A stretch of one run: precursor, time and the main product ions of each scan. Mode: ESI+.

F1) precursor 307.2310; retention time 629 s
Big peaks (30-100%): 109.067
Mid-size peaks (10-30%): 93.072, 95.088, 110.070
Small peaks (0-10%): 105.071, 81.074, 91.056, 79.057, 135.085, 134.101

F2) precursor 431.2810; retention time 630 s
Big peaks (30-100%): 431.282, 287.165
Mid-size peaks (10-30%): 149.027
Small peaks (0-10%): 138.991, 252.068, 288.173, 303.054, 259.140, 274.032, 304.065

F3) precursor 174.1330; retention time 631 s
Big peaks (30-100%): 144.084, 130.068, 117.060, 91.057, 158.099
Mid-size peaks (10-30%): 143.076, 115.057, 132.083, 118.067, 145.089

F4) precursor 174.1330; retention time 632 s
Big peaks (30-100%): 144.084, 117.061, 130.069, 91.057, 158.100
Mid-size peaks (10-30%): 143.077, 118.068, 145.089, 132.085, 106.068

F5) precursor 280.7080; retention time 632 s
Big peaks (30-100%): 158.100, 200.146, 172.115, 179.122, 144.083, 184.116, 131.076, 194.146, 130.069
Mid-size peaks (10-30%): 214.163

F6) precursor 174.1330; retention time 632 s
Big peaks (30-100%): 144.083, 130.068, 117.060, 91.057, 158.100
Mid-size peaks (10-30%): 118.066, 145.089, 106.068, 143.076, 132.083

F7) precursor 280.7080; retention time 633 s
Big peaks (30-100%): 158.099, 200.146, 172.115, 131.075, 144.084
Mid-size peaks (10-30%): 186.131, 214.164, 179.122, 130.068, 117.060

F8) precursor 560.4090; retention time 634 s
Big peaks (30-100%): 387.282
Mid-size peaks (10-30%): 388.286, 214.162
Small peaks (0-10%): 199.137, 174.131, 357.235, 372.259

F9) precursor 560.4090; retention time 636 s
Big peaks (30-100%): 387.284
Mid-size peaks (10-30%): 388.287, 214.162, 174.131
Small peaks (0-10%): 199.139, 372.253

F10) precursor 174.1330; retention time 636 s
Big peaks (30-100%): 144.084, 130.068, 117.060, 143.074
Mid-size peaks (10-30%): 158.100, 91.058, 115.056, 132.084, 145.089, 159.103

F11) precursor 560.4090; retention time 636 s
Big peaks (30-100%): 387.284
Mid-size peaks (10-30%): 388.286, 214.165, 174.132
Small peaks (0-10%): 372.259, 357.238, 199.140, 371.246

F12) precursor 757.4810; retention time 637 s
Big peaks (30-100%): 465.358, 315.108, 757.473, 611.417
Mid-size peaks (10-30%): 281.055, 466.361, 267.196, 559.314, 341.022, 612.421

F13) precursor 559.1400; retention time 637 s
Big peaks (30-100%): 387.283, 559.138
Mid-size peaks (10-30%): 388.289, 214.161, 174.130
Small peaks (0-10%): 372.257, 199.139, 357.235

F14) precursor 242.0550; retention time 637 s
Big peaks (30-100%): 157.090, 212.007, 165.038, 156.084, 192.061, 172.116, 151.021, 214.005, 164.028, 130.069

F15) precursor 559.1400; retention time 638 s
Big peaks (30-100%): 559.135, 387.283
Small peaks (0-10%): 214.164, 174.131, 388.286, 372.257, 199.139

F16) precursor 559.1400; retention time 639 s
Big peaks (30-100%): 559.137
Mid-size peaks (10-30%): 387.285
Small peaks (0-10%): 174.131, 214.163, 388.290, 199.141, 215.163, 372.256, 371.252, 357.238

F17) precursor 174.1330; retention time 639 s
Big peaks (30-100%): 144.083, 130.068, 117.062, 158.101, 91.057, 143.077
Mid-size peaks (10-30%): 145.089, 118.067, 132.084, 115.057

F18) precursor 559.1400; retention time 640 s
Big peaks (30-100%): 559.138
Mid-size peaks (10-30%): 387.284, 174.132
Small peaks (0-10%): 214.162, 388.285, 199.139, 372.259, 132.084, 357.235

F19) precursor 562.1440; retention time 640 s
Big peaks (30-100%): 562.137, 388.288, 174.130, 387.283
Mid-size peaks (10-30%): 175.135, 214.164, 215.165
Small peaks (0-10%): 389.297, 132.087, 198.132

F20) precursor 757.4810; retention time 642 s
Big peaks (30-100%): 465.361, 315.110, 757.481, 281.055, 341.024, 611.423
Mid-size peaks (10-30%): 147.070, 466.365, 326.970, 221.088

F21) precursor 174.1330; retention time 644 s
Big peaks (30-100%): 144.084, 130.068, 117.060, 158.100, 91.057
Mid-size peaks (10-30%): 143.076, 118.067, 145.089, 132.083, 115.057

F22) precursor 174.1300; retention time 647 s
Big peaks (30-100%): 144.084, 130.068, 117.062, 158.100, 91.056
Mid-size peaks (10-30%): 118.067, 132.084, 143.077, 115.057, 145.089

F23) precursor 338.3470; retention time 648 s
Big peaks (30-100%): 83.088, 97.103, 81.072, 93.072, 95.088, 69.072, 97.068, 111.084, 109.104, 91.057

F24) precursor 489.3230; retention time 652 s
Big peaks (30-100%): 489.325, 345.209
Mid-size peaks (10-30%): 295.150, 198.130
Small peaks (0-10%): 346.214, 287.166, 323.147, 341.158, 116.055, 293.137

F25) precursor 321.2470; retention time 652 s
Big peaks (30-100%): 179.147, 123.083, 109.067
Mid-size peaks (10-30%): 135.083, 180.150
Small peaks (0-10%): 95.088, 124.086, 93.071

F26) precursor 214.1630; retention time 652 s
Big peaks (30-100%): 184.116, 198.132, 144.083, 143.077
Mid-size peaks (10-30%): 170.099, 130.069, 157.092, 158.099, 171.107, 156.084

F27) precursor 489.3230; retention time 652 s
Big peaks (30-100%): 489.324, 345.208
Small peaks (0-10%): 346.213, 287.164, 198.131, 295.151, 323.147, 341.158

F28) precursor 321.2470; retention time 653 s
Big peaks (30-100%): 123.083, 179.147
Mid-size peaks (10-30%): 109.068, 135.084
Small peaks (0-10%): 180.151, 95.088, 124.087, 122.074, 81.073, 91.057

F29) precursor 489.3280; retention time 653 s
Big peaks (30-100%): 489.324, 345.208
Mid-size peaks (10-30%): 287.166
Small peaks (0-10%): 346.211, 295.150, 341.158, 303.159, 323.146

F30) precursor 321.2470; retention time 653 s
Big peaks (30-100%): 123.083, 179.147
Mid-size peaks (10-30%): 109.067, 135.083
Small peaks (0-10%): 180.150, 124.087, 95.089, 122.076

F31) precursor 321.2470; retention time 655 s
Big peaks (30-100%): 123.083, 179.147
Mid-size peaks (10-30%): 109.068, 135.083
Small peaks (0-10%): 124.086, 95.088

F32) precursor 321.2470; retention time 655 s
Big peaks (30-100%): 123.083, 179.147
Mid-size peaks (10-30%): 109.068, 135.083
Small peaks (0-10%): 95.088, 124.087, 81.073, 91.057, 93.072

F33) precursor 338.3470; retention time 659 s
Big peaks (30-100%): 93.072, 83.089, 95.089, 97.105, 79.057, 69.073, 81.072, 121.104, 91.057, 107.090

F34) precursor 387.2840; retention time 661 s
Big peaks (30-100%): 357.236, 199.138, 214.163, 387.283, 198.131, 371.252
Mid-size peaks (10-30%): 184.115, 358.239, 372.257, 342.212

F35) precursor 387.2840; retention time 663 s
Big peaks (30-100%): 357.236, 199.139, 214.163, 387.284, 198.131, 371.252
Mid-size peaks (10-30%): 342.211, 184.116, 372.258, 358.241

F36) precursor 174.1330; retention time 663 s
Big peaks (30-100%): 144.084, 130.068, 117.061, 158.100, 91.057
Mid-size peaks (10-30%): 118.067, 145.090, 143.076, 132.083, 115.058

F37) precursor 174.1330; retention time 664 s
Big peaks (30-100%): 144.084, 130.068, 117.061, 158.099
Mid-size peaks (10-30%): 91.057, 115.056, 118.068, 143.075, 132.082, 145.090

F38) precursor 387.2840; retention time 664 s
Big peaks (30-100%): 357.237, 199.139, 214.162, 387.284, 198.131, 371.252
Mid-size peaks (10-30%): 184.116, 342.212, 358.240, 372.260

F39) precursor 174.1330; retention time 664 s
Big peaks (30-100%): 144.084, 130.068, 117.061, 158.099
Mid-size peaks (10-30%): 91.056, 143.076, 132.082, 145.089, 118.066, 115.057

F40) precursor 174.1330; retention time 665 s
Big peaks (30-100%): 144.083, 130.068, 158.100, 117.060, 91.057
Mid-size peaks (10-30%): 143.075, 145.089, 132.084, 106.067, 115.056

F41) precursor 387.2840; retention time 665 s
Big peaks (30-100%): 357.236, 199.139, 214.162, 387.285, 371.251
Mid-size peaks (10-30%): 198.132, 342.210, 184.116, 358.239, 356.232

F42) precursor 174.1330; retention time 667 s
Big peaks (30-100%): 144.084, 117.060, 130.069, 158.100, 91.058
Mid-size peaks (10-30%): 143.075, 118.067, 132.083, 145.089, 115.056

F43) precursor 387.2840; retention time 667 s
Big peaks (30-100%): 357.235, 214.162, 199.139, 387.285, 198.132, 184.114, 371.252
Mid-size peaks (10-30%): 341.203, 372.259, 342.212

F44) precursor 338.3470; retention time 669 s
Big peaks (30-100%): 95.088, 93.074, 83.089, 97.105, 81.072, 79.056, 91.060, 135.121, 71.088, 107.087

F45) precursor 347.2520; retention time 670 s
Big peaks (30-100%): 174.131
Mid-size peaks (10-30%): 132.082, 158.100, 144.084, 175.134, 118.067
Small peaks (0-10%): 159.106, 347.250, 145.092, 317.207

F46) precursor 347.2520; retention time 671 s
Big peaks (30-100%): 174.131, 132.083
Mid-size peaks (10-30%): 144.082, 158.099, 175.133
Small peaks (0-10%): 159.106, 118.068, 145.092, 347.252, 317.203

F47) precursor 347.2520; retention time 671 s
Big peaks (30-100%): 174.131
Mid-size peaks (10-30%): 132.083, 144.083, 175.135, 158.099
Small peaks (0-10%): 159.106, 118.068, 145.091, 347.251, 317.203

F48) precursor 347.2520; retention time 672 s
Big peaks (30-100%): 174.131
Mid-size peaks (10-30%): 132.083, 144.083, 158.100, 159.106, 175.134, 118.068
Small peaks (0-10%): 145.091, 347.254, 317.205

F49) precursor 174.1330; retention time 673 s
Big peaks (30-100%): 144.084, 130.068, 117.060, 91.056, 158.100
Mid-size peaks (10-30%): 118.068, 115.057, 143.076, 132.082, 145.089

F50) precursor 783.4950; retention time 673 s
Big peaks (30-100%): 491.376, 315.109, 783.494, 637.433
Mid-size peaks (10-30%): 492.379, 267.196, 559.312, 638.439
Small peaks (0-10%): 333.122, 316.113

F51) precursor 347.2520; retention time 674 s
Big peaks (30-100%): 174.131
Mid-size peaks (10-30%): 132.083, 158.099
Small peaks (0-10%): 159.105, 118.068, 175.134, 144.085, 145.092, 317.207, 347.253

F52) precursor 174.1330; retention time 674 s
Big peaks (30-100%): 144.083, 117.061, 130.068, 91.057, 158.099
Mid-size peaks (10-30%): 118.066, 143.076, 115.058, 132.083, 106.069

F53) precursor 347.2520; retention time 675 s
Big peaks (30-100%): 174.131
Mid-size peaks (10-30%): 132.083, 158.099, 175.135
Small peaks (0-10%): 159.107, 118.067, 144.083, 145.091, 317.204, 347.254

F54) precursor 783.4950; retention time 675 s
Big peaks (30-100%): 491.376, 315.109, 783.493, 637.434
Mid-size peaks (10-30%): 492.377, 265.181, 557.298
Small peaks (0-10%): 638.438, 333.121, 169.050

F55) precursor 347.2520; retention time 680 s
Big peaks (30-100%): 174.131
Mid-size peaks (10-30%): 132.084, 144.084, 158.099
Small peaks (0-10%): 145.091, 118.068, 159.109, 175.135, 117.060, 317.205

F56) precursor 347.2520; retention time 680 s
Big peaks (30-100%): 174.131
Mid-size peaks (10-30%): 132.083, 144.084, 158.100
Small peaks (0-10%): 175.135, 145.091, 159.107, 118.068, 134.098, 347.252

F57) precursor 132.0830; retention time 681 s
Big peaks (30-100%): 117.060, 89.041, 90.049
Mid-size peaks (10-30%): 130.070, 132.084, 118.065, 115.058, 116.051, 77.040
Small peaks (0-10%): 103.057

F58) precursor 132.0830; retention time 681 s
Big peaks (30-100%): 117.060
Mid-size peaks (10-30%): 90.047, 89.040, 130.068, 118.068, 91.055
Small peaks (0-10%): 115.058, 77.040, 109.014, 103.058

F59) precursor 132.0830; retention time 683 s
Big peaks (30-100%): 117.061, 90.050
Mid-size peaks (10-30%): 130.067, 89.042, 91.057, 115.057, 103.059, 77.040
Small peaks (0-10%): 132.084, 79.057

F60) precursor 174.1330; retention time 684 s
Big peaks (30-100%): 144.084, 130.068, 117.061, 158.100, 91.057
Mid-size peaks (10-30%): 118.068, 143.076, 132.083, 115.057, 145.089

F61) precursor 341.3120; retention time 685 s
Big peaks (30-100%): 95.090, 81.073, 93.074, 71.088, 85.104, 121.107, 67.056, 168.085
Mid-size peaks (10-30%): 123.119, 109.105

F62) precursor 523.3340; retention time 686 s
Big peaks (30-100%): 463.307, 381.305
Mid-size peaks (10-30%): 403.288, 523.334, 95.088, 464.315, 365.273, 265.256, 159.068, 91.059

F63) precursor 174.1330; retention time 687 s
Big peaks (30-100%): 144.084, 130.068, 117.061, 158.100, 91.057
Mid-size peaks (10-30%): 118.067, 143.076, 132.083, 115.057, 131.073

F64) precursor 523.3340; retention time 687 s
Big peaks (30-100%): 463.309, 91.057, 523.339, 185.156
Mid-size peaks (10-30%): 381.307, 174.133, 403.286, 244.053, 181.047, 382.308

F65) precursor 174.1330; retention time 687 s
Big peaks (30-100%): 144.084, 130.068, 117.061, 158.100, 91.057
Mid-size peaks (10-30%): 132.084, 143.076, 118.067, 115.056, 145.088

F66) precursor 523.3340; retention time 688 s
Big peaks (30-100%): 91.058, 463.308
Mid-size peaks (10-30%): 185.159, 244.050, 464.318, 381.300, 174.132, 403.286, 246.050, 95.089

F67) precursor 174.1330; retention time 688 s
Big peaks (30-100%): 144.084, 117.061, 130.068, 158.100, 91.057
Mid-size peaks (10-30%): 143.076, 115.057, 132.084, 118.067, 131.074

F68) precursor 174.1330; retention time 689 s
Big peaks (30-100%): 144.084, 130.068, 117.061, 158.100, 91.057
Mid-size peaks (10-30%): 143.076, 118.068, 132.084, 145.090, 115.057

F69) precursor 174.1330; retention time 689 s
Big peaks (30-100%): 144.083, 130.068, 117.061, 158.100, 91.057
Mid-size peaks (10-30%): 118.066, 143.076, 115.056, 145.089, 132.083

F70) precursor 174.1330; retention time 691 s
Big peaks (30-100%): 144.084, 130.067, 117.060
Mid-size peaks (10-30%): 158.101, 91.058, 143.076, 118.067, 132.085, 159.106, 115.057

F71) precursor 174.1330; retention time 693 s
Big peaks (30-100%): 144.084, 117.061, 158.100, 130.067, 91.057
Mid-size peaks (10-30%): 118.068, 115.057, 143.077, 132.085, 145.088

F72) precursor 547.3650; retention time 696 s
Big peaks (30-100%): 547.367, 403.251
Mid-size peaks (10-30%): 345.209
Small peaks (0-10%): 404.255, 361.204, 346.209

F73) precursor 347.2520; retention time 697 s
Big peaks (30-100%): 174.131
Mid-size peaks (10-30%): 132.084, 91.057, 158.099, 144.084
Small peaks (0-10%): 159.107, 175.134, 118.067, 145.091, 317.204

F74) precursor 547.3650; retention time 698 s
Big peaks (30-100%): 547.367, 403.250
Small peaks (0-10%): 345.208, 404.254, 361.200, 174.132, 346.212

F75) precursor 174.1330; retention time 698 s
Big peaks (30-100%): 144.083, 130.068, 117.061, 91.057, 158.100
Mid-size peaks (10-30%): 118.068, 143.077, 145.090, 115.056, 132.084

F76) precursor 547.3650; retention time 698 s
Big peaks (30-100%): 547.366, 403.250
Mid-size peaks (10-30%): 345.208
Small peaks (0-10%): 404.253, 361.202, 298.348, 174.129, 346.215

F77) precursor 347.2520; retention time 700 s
Big peaks (30-100%): 174.131, 91.057, 132.084
Mid-size peaks (10-30%): 158.101, 144.083
Small peaks (0-10%): 118.067, 175.134, 159.107, 145.092, 117.061

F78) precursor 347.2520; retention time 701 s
Big peaks (30-100%): 174.131
Mid-size peaks (10-30%): 132.084, 91.057, 158.100, 175.135, 144.084, 118.067
Small peaks (0-10%): 159.106, 317.206, 347.254

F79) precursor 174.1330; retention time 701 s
Big peaks (30-100%): 144.084, 130.068, 158.100, 117.060, 91.057
Mid-size peaks (10-30%): 143.076, 118.066, 115.058, 132.084, 145.088

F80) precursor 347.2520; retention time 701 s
Big peaks (30-100%): 174.132
Mid-size peaks (10-30%): 132.084, 91.057, 158.101, 144.084, 175.134, 159.108
Small peaks (0-10%): 118.069, 347.254, 145.092

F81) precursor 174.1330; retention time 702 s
Big peaks (30-100%): 144.084, 130.068, 117.062, 158.100, 91.058
Mid-size peaks (10-30%): 132.083, 118.066, 145.089, 115.056, 143.077

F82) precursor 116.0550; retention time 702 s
Big peaks (30-100%): 89.042, 116.055
Mid-size peaks (10-30%): 77.040, 90.044, 114.049, 93.067, 65.040, 90.013
Small peaks (0-10%): 91.055, 92.056

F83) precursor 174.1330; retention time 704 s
Big peaks (30-100%): 144.082, 117.062, 130.068, 158.100
Mid-size peaks (10-30%): 91.057, 118.067, 143.077, 132.084, 115.056, 145.090

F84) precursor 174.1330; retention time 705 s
Big peaks (30-100%): 144.084, 130.069, 117.061, 91.056, 158.100
Mid-size peaks (10-30%): 118.067, 143.075, 115.057, 106.068, 132.083

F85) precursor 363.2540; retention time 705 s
Big peaks (30-100%): 158.099, 174.131, 132.083, 178.114, 214.160, 157.092, 185.122
Mid-size peaks (10-30%): 228.129, 184.119, 175.141

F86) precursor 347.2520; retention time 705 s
Big peaks (30-100%): 174.131, 132.084
Mid-size peaks (10-30%): 158.100, 144.084, 347.252, 159.106, 175.134, 317.206
Small peaks (0-10%): 145.091, 118.068

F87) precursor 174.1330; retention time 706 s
Big peaks (30-100%): 144.083, 130.068, 117.061, 91.057, 158.099
Mid-size peaks (10-30%): 143.076, 118.068, 145.089, 115.057, 132.083

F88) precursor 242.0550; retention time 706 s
Big peaks (30-100%): 157.091, 212.007, 192.061, 172.115, 165.036, 164.029, 151.021, 156.085, 214.005
Mid-size peaks (10-30%): 226.023

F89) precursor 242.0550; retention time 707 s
Big peaks (30-100%): 157.091, 212.006, 164.029, 172.115, 192.060, 165.037, 151.022, 226.022
Mid-size peaks (10-30%): 214.002, 156.085

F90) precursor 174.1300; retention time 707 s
Big peaks (30-100%): 144.084, 117.061, 130.068, 158.100, 91.057
Mid-size peaks (10-30%): 118.067, 132.084, 115.057, 143.076, 145.090

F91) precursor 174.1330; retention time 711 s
Big peaks (30-100%): 144.083, 130.068, 158.100, 117.061
Mid-size peaks (10-30%): 143.076, 91.058, 118.067, 132.083, 115.058, 106.068

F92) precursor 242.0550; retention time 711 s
Big peaks (30-100%): 157.091, 192.059, 164.029, 212.007, 165.039, 172.115, 214.004, 156.085, 226.024, 151.022

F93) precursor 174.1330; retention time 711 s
Big peaks (30-100%): 144.084, 130.068, 117.061, 158.100, 91.057, 143.077
Mid-size peaks (10-30%): 115.058, 118.067, 132.084, 77.041

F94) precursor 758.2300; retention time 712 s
Big peaks (30-100%): 281.055, 341.022, 147.068
Mid-size peaks (10-30%): 221.088, 326.970, 149.048, 282.055, 207.036, 342.022
Small peaks (0-10%): 267.003

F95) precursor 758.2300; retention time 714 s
Big peaks (30-100%): 281.055, 341.022, 147.068
Mid-size peaks (10-30%): 221.088, 326.970, 149.049, 282.055, 207.035
Small peaks (0-10%): 267.003, 342.022

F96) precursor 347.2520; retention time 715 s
Big peaks (30-100%): 174.130
Mid-size peaks (10-30%): 132.083, 158.099, 144.084, 347.251, 317.205, 175.134, 159.106
Small peaks (0-10%): 145.091, 118.067

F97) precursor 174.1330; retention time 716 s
Big peaks (30-100%): 144.084, 130.068, 117.060, 91.057, 158.099
Mid-size peaks (10-30%): 143.076, 118.067, 132.083, 115.057, 145.089

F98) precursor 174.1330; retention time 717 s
Big peaks (30-100%): 144.084, 130.068, 117.061, 158.099, 91.057
Mid-size peaks (10-30%): 143.076, 118.067, 132.083, 145.088, 115.056

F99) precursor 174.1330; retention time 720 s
Big peaks (30-100%): 144.083, 130.067, 117.061, 158.099, 91.057
Mid-size peaks (10-30%): 143.075, 118.066, 132.084, 145.088, 131.073

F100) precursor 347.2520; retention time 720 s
Big peaks (30-100%): 174.131, 132.083
Mid-size peaks (10-30%): 158.100, 175.134, 159.106
Small peaks (0-10%): 144.084, 347.251, 118.067, 317.205, 145.090

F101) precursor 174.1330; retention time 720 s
Big peaks (30-100%): 144.083, 117.060, 130.068, 158.100, 91.057, 118.067
Mid-size peaks (10-30%): 143.075, 132.083, 115.057, 131.072

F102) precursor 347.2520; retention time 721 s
Big peaks (30-100%): 174.131, 132.084
Mid-size peaks (10-30%): 144.083, 158.099, 175.133, 145.090
Small peaks (0-10%): 159.106, 347.252, 118.067, 317.204

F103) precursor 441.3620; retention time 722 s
Big peaks (30-100%): 441.360
Mid-size peaks (10-30%): 270.244
Small peaks (0-10%): 271.248, 242.218, 174.130, 226.222, 88.077, 241.030, 239.018, 198.191

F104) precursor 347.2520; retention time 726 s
Big peaks (30-100%): 174.131, 132.083
Mid-size peaks (10-30%): 159.107, 175.134, 158.099, 144.084
Small peaks (0-10%): 145.091, 118.069, 134.099, 317.205

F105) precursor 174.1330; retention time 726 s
Big peaks (30-100%): 144.083, 158.100, 117.061, 130.068, 91.057
Mid-size peaks (10-30%): 143.076, 118.067, 132.084, 145.089, 115.057

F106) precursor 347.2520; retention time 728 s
Big peaks (30-100%): 174.132
Mid-size peaks (10-30%): 132.084, 144.083, 158.100
Small peaks (0-10%): 175.136, 159.106, 145.090, 118.068, 134.100

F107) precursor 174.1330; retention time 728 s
Big peaks (30-100%): 144.083, 130.069, 117.060, 158.099, 91.058
Mid-size peaks (10-30%): 143.076, 118.068, 115.057, 132.085, 127.057

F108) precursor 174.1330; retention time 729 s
Big peaks (30-100%): 144.084, 117.061, 158.100, 130.068, 91.057
Mid-size peaks (10-30%): 118.066, 115.057, 143.077, 131.075, 132.083

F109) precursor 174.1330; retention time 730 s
Big peaks (30-100%): 144.084, 130.068, 117.060, 158.099, 91.057
Mid-size peaks (10-30%): 143.077, 115.057, 145.088, 132.084, 118.065

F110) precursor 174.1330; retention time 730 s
Big peaks (30-100%): 144.083, 130.067, 158.100, 91.056, 117.061
Mid-size peaks (10-30%): 143.075, 115.056, 145.089, 131.073, 159.104

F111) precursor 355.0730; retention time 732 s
Big peaks (30-100%): 250.971, 267.003, 73.050, 252.955, 268.982
Mid-size peaks (10-30%): 251.975, 328.207, 222.941, 326.186
Small peaks (0-10%): 268.009

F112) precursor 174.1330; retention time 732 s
Big peaks (30-100%): 144.084, 130.068, 158.100, 117.061
Mid-size peaks (10-30%): 91.057, 143.076, 118.068, 132.084, 145.089, 115.057

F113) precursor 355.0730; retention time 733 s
Big peaks (30-100%): 250.970, 267.003, 73.050, 328.210, 252.957, 268.988
Mid-size peaks (10-30%): 251.971, 268.004, 342.225, 254.960

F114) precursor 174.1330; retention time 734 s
Big peaks (30-100%): 144.084, 130.068, 117.061, 158.099
Mid-size peaks (10-30%): 91.057, 143.076, 118.067, 145.090, 132.084, 115.057

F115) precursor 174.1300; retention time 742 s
Big peaks (30-100%): 144.084, 130.068, 117.061, 158.099, 91.057
Mid-size peaks (10-30%): 132.084, 143.076, 131.074, 118.069, 115.057

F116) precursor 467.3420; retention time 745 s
Big peaks (30-100%): 467.339
Mid-size peaks (10-30%): 323.223
Small peaks (0-10%): 324.223, 149.027

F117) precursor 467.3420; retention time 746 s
Big peaks (30-100%): 467.338
Mid-size peaks (10-30%): 323.223
Small peaks (0-10%): 324.224, 149.025

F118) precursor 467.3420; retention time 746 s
Big peaks (30-100%): 467.339
Mid-size peaks (10-30%): 323.224
Small peaks (0-10%): 324.227, 149.023, 191.146

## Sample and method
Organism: Bacillus velezensis and Burkholderia glumae
Acquired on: Xevo G2 Q-Tof
Preparation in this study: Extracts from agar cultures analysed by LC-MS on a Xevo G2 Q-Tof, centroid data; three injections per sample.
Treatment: co-culture with B. glumae
Setting: co-culture zone, pathogen side
Data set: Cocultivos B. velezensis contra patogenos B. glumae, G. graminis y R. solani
